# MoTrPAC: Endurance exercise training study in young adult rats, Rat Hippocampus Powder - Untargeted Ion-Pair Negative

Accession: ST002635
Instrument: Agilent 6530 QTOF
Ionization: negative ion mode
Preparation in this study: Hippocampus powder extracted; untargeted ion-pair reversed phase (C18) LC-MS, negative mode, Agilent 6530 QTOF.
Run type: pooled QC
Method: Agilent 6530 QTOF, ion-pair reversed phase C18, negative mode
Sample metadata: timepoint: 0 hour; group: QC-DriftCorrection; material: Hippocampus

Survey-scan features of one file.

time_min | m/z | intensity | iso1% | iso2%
15.08 | 849.065 | 2.3e3 | - | -
15.08 | 679.303 | 2.2e3 | - | -
15.08 | 996.740 | 2.2e3 | - | -
15.08 | 767.260 | 1.9e3 | - | -
15.08 | 1140.670 | 1.5e3 | - | -
15.08 | 822.611 | 1.4e3 | - | -
15.08 | 568.308 | 1.3e3 | - | -
15.08 | 1104.001 | 1.3e3 | - | -
15.08 | 1019.016 | 1.2e3 | - | -
15.12 | 712.339 | 1.4e3 | - | -
15.13 | 1067.103 | 5.4e3 | 46 | -
15.13 | 1137.541 | 4.7e3 | 45 | 21
15.13 | 496.273 | 3.7e3 | 29 | -
15.13 | 494.260 | 3.1e3 | 37 | -
15.13 | 509.116 | 2.9e3 | - | -
15.13 | 730.565 | 2.5e3 | - | -
15.13 | 631.287 | 2.2e3 | - | -
15.13 | 727.324 | 2.0e3 | - | -
15.13 | 849.000 | 2.0e3 | - | -
15.13 | 312.148 | 1.9e3 | - | -
15.13 | 341.175 | 1.9e3 | - | -
15.13 | 694.339 | 1.7e3 | - | -
15.13 | 708.354 | 1.6e3 | - | -
15.13 | 632.297 | 1.6e3 | - | -
15.13 | 508.183 | 1.5e3 | - | -
15.13 | 537.216 | 1.4e3 | - | -
15.13 | 493.301 | 1.3e3 | - | -
15.13 | 1004.412 | 1.2e3 | - | -
15.15 | 956.046 | 5.6e3 | 25 | -
15.15 | 1052.573 | 5.6e3 | 65 | 26
15.15 | 1152.074 | 4.6e3 | - | -
15.15 | 388.224 | 3.9e3 | 28 | -
15.15 | 381.203 | 3.8e3 | - | -
15.15 | 834.469 | 3.7e3 | 61 | -
15.15 | 607.215 | 3.7e3 | - | -
15.15 | 573.380 | 3.2e3 | 48 | -
15.15 | 401.868 | 2.0e3 | - | -
15.15 | 143.980 | 1.8e3 | - | -
15.15 | 919.439 | 1.5e3 | 68 | -
15.15 | 1017.537 | 1.4e3 | - | -
15.15 | 714.167 | 1.4e3 | - | -
15.15 | 629.195 | 1.4e3 | - | -
15.15 | 809.220 | 1.4e3 | - | -
15.15 | 410.130 | 1.2e3 | - | -
15.15 | 868.499 | 1.2e3 | - | -
15.17 | 572.259 | 5.3e3 | 31 | -
15.17 | 764.165 | 3.2e3 | - | -
15.17 | 591.248 | 2.7e3 | - | -
15.17 | 1166.606 | 2.6e3 | - | -
15.17 | 679.058 | 2.5e3 | - | -
15.17 | 1004.544 | 2.4e3 | 62 | -
15.17 | 810.538 | 2.2e3 | - | -
15.17 | 594.086 | 1.9e3 | - | -
15.17 | 764.028 | 1.6e3 | - | -
15.17 | 934.103 | 1.6e3 | - | -
15.17 | 231.926 | 1.6e3 | - | -
15.17 | 657.227 | 1.5e3 | - | -
15.17 | 491.284 | 1.4e3 | - | -
15.17 | 457.365 | 1.2e3 | - | -
15.18 | 983.918 | 4.6e3 | 25 | -
15.18 | 826.722 | 4.0e3 | - | -
15.18 | 679.195 | 3.5e3 | - | -
15.18 | 849.135 | 2.4e3 | - | -
15.18 | 743.354 | 2.4e3 | - | -
15.18 | 1190.019 | 1.4e3 | - | -
15.18 | 396.116 | 1.4e3 | - | -
15.20 | 527.297 | 4.6e3 | - | -
15.23 | 526.299 | 4.0e3 | - | -
15.23 | 716.256 | 4.0e3 | - | -
15.23 | 496.313 | 3.6e3 | - | -
15.23 | 801.234 | 3.2e3 | - | -
15.23 | 607.337 | 3.1e3 | - | -
15.23 | 818.204 | 2.3e3 | - | -
15.23 | 667.626 | 1.9e3 | 50 | -
15.23 | 750.319 | 1.9e3 | - | -
15.23 | 603.404 | 1.8e3 | - | -
15.23 | 543.327 | 1.8e3 | - | -
15.23 | 779.411 | 1.8e3 | - | -
15.23 | 386.195 | 1.7e3 | - | -
15.23 | 578.350 | 1.5e3 | - | -
15.23 | 708.408 | 1.2e3 | - | -
15.23 | 410.162 | 1.2e3 | - | -
15.25 | 665.342 | 5.6e3 | - | -
15.25 | 662.366 | 5.2e3 | - | -
15.25 | 1008.223 | 4.8e3 | 38 | -
15.25 | 1093.201 | 4.3e3 | 34 | -
15.25 | 1104.683 | 4.0e3 | 63 | -
15.25 | 1178.178 | 3.3e3 | - | -
15.25 | 568.327 | 3.1e3 | - | -
15.25 | 648.249 | 3.1e3 | - | -
15.25 | 733.228 | 2.9e3 | - | -
15.25 | 481.331 | 2.8e3 | 45 | -
15.25 | 469.284 | 2.4e3 | - | -
15.25 | 1189.662 | 2.2e3 | - | -
15.25 | 461.320 | 2.1e3 | - | -
15.25 | 744.412 | 1.9e3 | - | -
15.25 | 772.362 | 1.8e3 | - | -
15.25 | 513.311 | 1.8e3 | - | -
15.25 | 999.641 | 1.8e3 | - | -
15.25 | 758.346 | 1.8e3 | - | -
15.25 | 460.285 | 1.6e3 | - | -
15.25 | 760.427 | 1.6e3 | 47 | -
15.25 | 656.370 | 1.2e3 | - | -
15.27 | 684.409 | 4.7e3 | 49 | -
15.27 | 670.394 | 4.1e3 | 40 | 21
15.27 | 461.291 | 3.1e3 | - | -
15.27 | 622.234 | 3.1e3 | - | -
15.27 | 613.288 | 3.0e3 | - | -
15.27 | 297.153 | 2.5e3 | - | -
15.27 | 798.565 | 2.4e3 | - | -
15.27 | 707.211 | 2.1e3 | - | -
15.27 | 652.384 | 2.0e3 | - | -
15.27 | 796.549 | 1.9e3 | - | -
15.27 | 491.323 | 1.2e3 | - | -
15.27 | 112.986 | 1.2e3 | - | -
15.27 | 1041.631 | 1.2e3 | - | -
15.27 | 877.163 | 1.2e3 | - | -
15.28 | 359.220 | 4.1e3 | - | -
15.28 | 1075.693 | 3.7e3 | 53 | 25
15.28 | 1004.338 | 3.1e3 | 60 | -
15.28 | 1019.650 | 3.0e3 | 63 | -
15.28 | 723.386 | 1.9e3 | - | -
15.28 | 729.281 | 1.8e3 | - | -
15.28 | 575.373 | 1.5e3 | - | -
15.28 | 444.198 | 1.5e3 | - | -
15.28 | 1126.612 | 1.4e3 | 77 | -
15.28 | 984.215 | 1.3e3 | - | -
15.28 | 566.501 | 1.2e3 | - | -
15.30 | 312.178 | 5.1e3 | - | -
15.30 | 362.195 | 4.8e3 | - | -
15.30 | 633.353 | 3.3e3 | - | -
15.30 | 1023.645 | 3.2e3 | 48 | 28
15.30 | 1032.591 | 3.0e3 | 61 | -
15.30 | 950.387 | 2.5e3 | 57 | -
15.30 | 630.376 | 2.3e3 | 49 | -
15.30 | 655.493 | 2.0e3 | - | -
15.30 | 394.181 | 1.5e3 | - | -
15.30 | 806.303 | 1.3e3 | 61 | -
15.30 | 1108.622 | 1.3e3 | - | -
15.32 | 970.134 | 5.5e3 | 34 | -
15.32 | 1134.654 | 3.9e3 | 60 | -
15.32 | 721.328 | 3.7e3 | 42 | -
15.32 | 143.991 | 3.5e3 | - | -
15.32 | 605.478 | 3.4e3 | 39 | -
15.32 | 309.204 | 3.2e3 | - | -
15.32 | 718.354 | 3.0e3 | 50 | -
15.32 | 1131.679 | 2.4e3 | 48 | -
15.32 | 472.236 | 2.0e3 | - | -
15.32 | 807.508 | 1.9e3 | 60 | -
15.32 | 1117.566 | 1.8e3 | 47 | -
15.32 | 351.220 | 1.7e3 | - | -
15.32 | 809.280 | 1.6e3 | - | -
15.32 | 804.535 | 1.6e3 | - | -
15.32 | 718.412 | 1.3e3 | - | -
15.33 | 724.302 | 4.4e3 | 27 | -
15.33 | 389.309 | 3.0e3 | - | -
15.33 | 1067.649 | 2.4e3 | 64 | -
15.33 | 806.501 | 1.7e3 | - | -
15.33 | 820.516 | 1.5e3 | - | -
15.35 | 1045.666 | 4.4e3 | 53 | 36
15.35 | 321.210 | 3.2e3 | - | -
15.35 | 484.364 | 2.6e3 | 38 | -
15.35 | 946.556 | 1.9e3 | - | -
15.35 | 1034.611 | 1.8e3 | - | -
15.35 | 624.319 | 1.4e3 | 61 | -
15.35 | 987.611 | 1.3e3 | 59 | -
15.37 | 1152.163 | 4.2e3 | 36 | 23
15.37 | 569.341 | 2.3e3 | - | -
15.37 | 1152.627 | 1.7e3 | - | -
15.37 | 485.282 | 1.6e3 | - | -
15.37 | 990.582 | 1.2e3 | - | -
15.38 | 973.626 | 5.5e3 | 58 | -
15.38 | 572.317 | 5.3e3 | 35 | -
15.38 | 506.292 | 3.6e3 | - | -
15.38 | 1030.351 | 3.2e3 | 49 | -
15.38 | 1058.605 | 2.7e3 | 48 | -
15.38 | 699.385 | 2.4e3 | 37 | -
15.38 | 902.533 | 2.0e3 | - | -
15.38 | 742.271 | 2.0e3 | 35 | -
15.38 | 899.557 | 1.9e3 | - | -
15.38 | 713.400 | 1.9e3 | 66 | -
15.38 | 858.508 | 1.8e3 | - | -
15.38 | 943.584 | 1.8e3 | - | -
15.38 | 381.247 | 1.6e3 | - | -
15.38 | 710.424 | 1.4e3 | - | -
15.38 | 1143.582 | 1.3e3 | 67 | -
15.38 | 827.250 | 1.3e3 | - | -
15.38 | 608.355 | 1.3e3 | - | -
15.40 | 421.292 | 5.2e3 | 21 | -
15.40 | 1164.649 | 3.5e3 | 46 | -
15.40 | 556.308 | 3.0e3 | - | -
15.40 | 733.227 | 2.7e3 | 31 | -
15.40 | 1084.619 | 1.7e3 | - | -
15.40 | 988.161 | 1.6e3 | - | -
15.40 | 903.182 | 1.6e3 | - | -
15.40 | 903.584 | 1.5e3 | 63 | -
15.40 | 1093.665 | 1.3e3 | - | -
15.40 | 906.560 | 1.2e3 | - | -
15.42 | 648.249 | 4.2e3 | 34 | -
15.42 | 999.641 | 3.7e3 | 57 | 24
15.42 | 818.204 | 2.5e3 | 29 | -
15.42 | 683.388 | 1.9e3 | - | -
15.42 | 815.538 | 1.7e3 | 46 | -
15.42 | 562.314 | 1.6e3 | - | -
15.42 | 855.533 | 1.6e3 | - | -
15.42 | 680.414 | 1.3e3 | - | -
15.42 | 862.537 | 1.3e3 | 47 | -
15.42 | 1101.708 | 1.2e3 | - | -
15.43 | 1189.661 | 4.7e3 | 58 | 19
15.43 | 748.550 | 4.6e3 | 59 | -
15.43 | 729.385 | 3.9e3 | 50 | -
15.43 | 631.495 | 3.4e3 | - | -
15.43 | 529.425 | 3.2e3 | 27 | -
15.43 | 395.247 | 2.1e3 | - | -
15.43 | 859.552 | 2.0e3 | - | -
15.43 | 435.253 | 1.3e3 | - | -
15.43 | 750.320 | 1.3e3 | - | -
15.45 | 1178.178 | 5.6e3 | 35 | 13
15.45 | 507.443 | 3.4e3 | - | -
15.45 | 420.198 | 2.5e3 | - | -
15.45 | 667.358 | 2.1e3 | - | -
15.45 | 771.510 | 1.7e3 | - | -
15.45 | 502.202 | 1.7e3 | - | -
15.45 | 634.365 | 1.6e3 | - | -
15.45 | 417.225 | 1.6e3 | - | -
15.45 | 696.377 | 1.5e3 | - | -
15.45 | 747.339 | 1.4e3 | - | -
15.45 | 933.556 | 1.4e3 | - | -
15.45 | 697.376 | 1.3e3 | - | -
15.45 | 765.389 | 1.3e3 | - | -
15.45 | 868.223 | 1.2e3 | 92 | -
15.47 | 603.440 | 3.6e3 | 44 | -
15.47 | 511.305 | 3.4e3 | - | -
15.47 | 823.574 | 2.5e3 | - | -
15.47 | 821.434 | 2.5e3 | 63 | -
15.47 | 566.347 | 1.7e3 | - | -
15.47 | 634.358 | 1.5e3 | - | -
15.48 | 677.454 | 5.3e3 | 38 | -
15.48 | 655.472 | 3.8e3 | 48 | -
15.48 | 494.214 | 2.8e3 | - | -
15.48 | 439.275 | 1.8e3 | - | -
15.48 | 491.240 | 1.7e3 | - | -
15.48 | 497.188 | 1.5e3 | - | -
15.48 | 930.500 | 1.3e3 | - | -
15.50 | 984.151 | 5.3e3 | 37 | 21
15.50 | 681.322 | 2.0e3 | - | -
15.50 | 509.145 | 1.5e3 | - | -
15.50 | 545.282 | 1.4e3 | - | -
15.50 | 963.523 | 1.4e3 | 69 | -
15.50 | 444.309 | 1.2e3 | - | -
15.52 | 854.253 | 5.0e3 | 23 | -
15.52 | 681.373 | 3.6e3 | - | -
15.52 | 725.325 | 3.2e3 | 53 | -
15.52 | 939.231 | 3.1e3 | 36 | -
15.52 | 1024.206 | 2.3e3 | 31 | -
15.52 | 1109.184 | 2.3e3 | 37 | -
15.52 | 608.322 | 2.1e3 | - | -
15.52 | 678.398 | 1.7e3 | - | -
15.52 | 1194.164 | 1.7e3 | - | -
15.52 | 241.217 | 1.7e3 | - | -
15.52 | 654.365 | 1.6e3 | - | -
15.52 | 832.287 | 1.3e3 | - | -
15.53 | 653.455 | 4.4e3 | 52 | -
15.53 | 579.441 | 2.4e3 | - | -
15.53 | 483.301 | 1.6e3 | - | -
15.53 | 725.392 | 1.5e3 | - | -
15.55 | 606.239 | 4.1e3 | 31 | -
15.55 | 776.193 | 2.8e3 | 28 | -
15.55 | 447.307 | 2.4e3 | - | -
15.55 | 946.147 | 2.2e3 | - | -
15.55 | 925.539 | 1.8e3 | - | -
15.55 | 1031.129 | 1.7e3 | - | -
15.55 | 909.557 | 1.7e3 | 48 | -
15.55 | 726.390 | 1.5e3 | - | -
15.55 | 811.594 | 1.2e3 | - | -
15.57 | 691.216 | 3.3e3 | 24 | -
15.57 | 861.172 | 2.4e3 | - | -
15.57 | 1116.102 | 1.5e3 | - | -
15.57 | 971.864 | 1.4e3 | - | -
15.57 | 499.281 | 1.3e3 | - | -
15.57 | 983.141 | 1.2e3 | - | -
15.58 | 955.677 | 5.6e3 | 83 | -
15.58 | 737.487 | 5.2e3 | 37 | 13
15.58 | 711.459 | 4.7e3 | 59 | -
15.58 | 485.145 | 3.8e3 | 22 | 37
15.58 | 552.217 | 3.1e3 | 23 | -
15.58 | 555.191 | 2.7e3 | 49 | -
15.58 | 558.259 | 2.7e3 | 36 | -
15.58 | 707.390 | 2.3e3 | - | -
15.58 | 796.436 | 2.1e3 | 61 | -
15.58 | 801.216 | 2.1e3 | - | -
15.58 | 743.445 | 1.9e3 | - | -
15.58 | 799.413 | 1.9e3 | - | -
15.58 | 939.522 | 1.7e3 | 56 | -
15.58 | 549.241 | 1.6e3 | - | -
15.58 | 736.404 | 1.5e3 | - | -
15.58 | 782.569 | 1.3e3 | 80 | -
15.58 | 704.411 | 1.2e3 | 53 | -
15.60 | 609.278 | 5.3e3 | 30 | -
15.60 | 631.259 | 3.3e3 | - | -
15.60 | 558.166 | 3.1e3 | - | -
15.60 | 451.193 | 2.2e3 | - | -
15.60 | 886.190 | 1.7e3 | - | -
15.60 | 538.348 | 1.6e3 | - | -
15.60 | 484.278 | 1.4e3 | - | -
15.60 | 921.510 | 1.4e3 | - | -
15.60 | 971.171 | 1.2e3 | - | -
15.60 | 475.243 | 1.2e3 | - | -
15.60 | 520.312 | 1.2e3 | - | -
15.62 | 541.327 | 3.2e3 | 48 | -
15.62 | 716.236 | 2.3e3 | - | -
15.62 | 812.586 | 1.8e3 | - | -
15.62 | 650.367 | 1.5e3 | - | -
15.63 | 788.519 | 2.9e3 | 57 | -
15.63 | 511.305 | 2.8e3 | 49 | -
15.63 | 723.376 | 1.6e3 | - | -
15.63 | 905.512 | 1.5e3 | - | -
15.63 | 800.578 | 1.2e3 | - | -
15.63 | 390.310 | 1.2e3 | - | -
15.65 | 601.417 | 5.1e3 | 35 | -
15.65 | 544.299 | 4.6e3 | 41 | -
15.65 | 925.605 | 3.7e3 | 52 | -
15.65 | 568.356 | 2.9e3 | - | -
15.65 | 947.584 | 2.8e3 | 67 | -
15.65 | 1117.543 | 2.7e3 | 52 | 23
15.65 | 531.192 | 1.6e3 | - | -
15.65 | 525.243 | 1.4e3 | - | -
15.65 | 774.566 | 1.4e3 | - | -
15.65 | 629.279 | 1.3e3 | - | -
15.65 | 682.388 | 1.3e3 | - | -
15.65 | 660.353 | 1.2e3 | - | -
15.67 | 1032.566 | 3.7e3 | 45 | -
15.67 | 443.240 | 3.5e3 | 42 | -
15.67 | 764.522 | 2.9e3 | 37 | -
15.67 | 663.456 | 2.8e3 | 47 | -
15.67 | 595.321 | 2.3e3 | - | -
15.67 | 883.675 | 1.6e3 | 59 | -
15.67 | 983.646 | 1.3e3 | - | -
15.67 | 699.387 | 1.2e3 | - | -
15.68 | 446.214 | 4.9e3 | - | -
15.68 | 449.189 | 4.1e3 | - | -
15.68 | 389.301 | 3.8e3 | - | -
15.68 | 666.432 | 3.3e3 | - | -
15.68 | 461.145 | 2.9e3 | - | -
15.68 | 241.217 | 1.8e3 | - | -
15.68 | 610.522 | 1.7e3 | - | -
15.70 | 634.338 | 3.6e3 | 37 | -
15.70 | 609.521 | 2.1e3 | - | -
15.70 | 528.216 | 1.8e3 | - | -
15.70 | 656.315 | 1.6e3 | - | -
15.70 | 739.417 | 1.6e3 | - | -
15.70 | 438.300 | 1.4e3 | - | -
15.70 | 748.436 | 1.3e3 | - | -
15.72 | 567.343 | 4.2e3 | - | -
15.72 | 998.167 | 3.1e3 | 45 | -
15.72 | 626.348 | 2.3e3 | 44 | -
15.72 | 564.366 | 1.9e3 | 35 | -
15.72 | 826.272 | 1.8e3 | - | -
15.72 | 911.250 | 1.3e3 | - | -
15.72 | 534.169 | 1.2e3 | - | -
15.72 | 947.862 | 1.2e3 | - | -
15.73 | 631.470 | 1.6e3 | - | -
15.75 | 414.227 | 2.0e3 | - | -
15.75 | 1122.997 | 1.6e3 | - | -
15.75 | 713.297 | 1.2e3 | - | -
15.77 | 805.440 | 3.6e3 | 45 | 33
15.77 | 480.310 | 3.1e3 | 26 | -
15.77 | 621.335 | 2.2e3 | - | -
15.77 | 798.274 | 1.6e3 | - | -
15.77 | 627.432 | 1.5e3 | - | -
15.78 | 540.366 | 2.6e3 | 40 | -
15.78 | 923.526 | 2.0e3 | 50 | 34
15.78 | 628.321 | 1.8e3 | - | -
15.78 | 411.252 | 1.4e3 | - | -
15.78 | 965.534 | 1.2e3 | - | -
15.80 | 755.307 | 4.8e3 | - | -
15.80 | 316.921 | 2.3e3 | - | -
15.80 | 771.446 | 1.5e3 | 56 | -
15.80 | 399.322 | 1.2e3 | - | -
15.82 | 670.329 | 5.8e3 | 39 | -
15.82 | 415.307 | 3.5e3 | 40 | -
15.82 | 1010.239 | 3.2e3 | - | -
15.82 | 952.401 | 2.5e3 | 50 | -
15.82 | 926.266 | 1.4e3 | - | -
15.82 | 1039.231 | 1.3e3 | - | -
15.82 | 965.529 | 1.2e3 | - | -
15.82 | 824.604 | 1.2e3 | 50 | -
15.83 | 267.233 | 2.3e3 | - | -
15.83 | 821.037 | 1.3e3 | - | -
15.83 | 496.308 | 1.2e3 | - | -
15.85 | 389.301 | 4.0e3 | - | -
15.85 | 566.383 | 2.1e3 | 48 | -
15.85 | 824.292 | 1.3e3 | - | -
15.85 | 665.095 | 1.2e3 | - | -
15.87 | 569.357 | 5.0e3 | - | -
15.87 | 570.353 | 2.0e3 | - | -
15.87 | 1038.019 | 2.0e3 | - | -
15.87 | 953.042 | 1.8e3 | - | -
15.87 | 947.523 | 1.4e3 | 59 | -
15.87 | 1074.168 | 1.3e3 | - | -
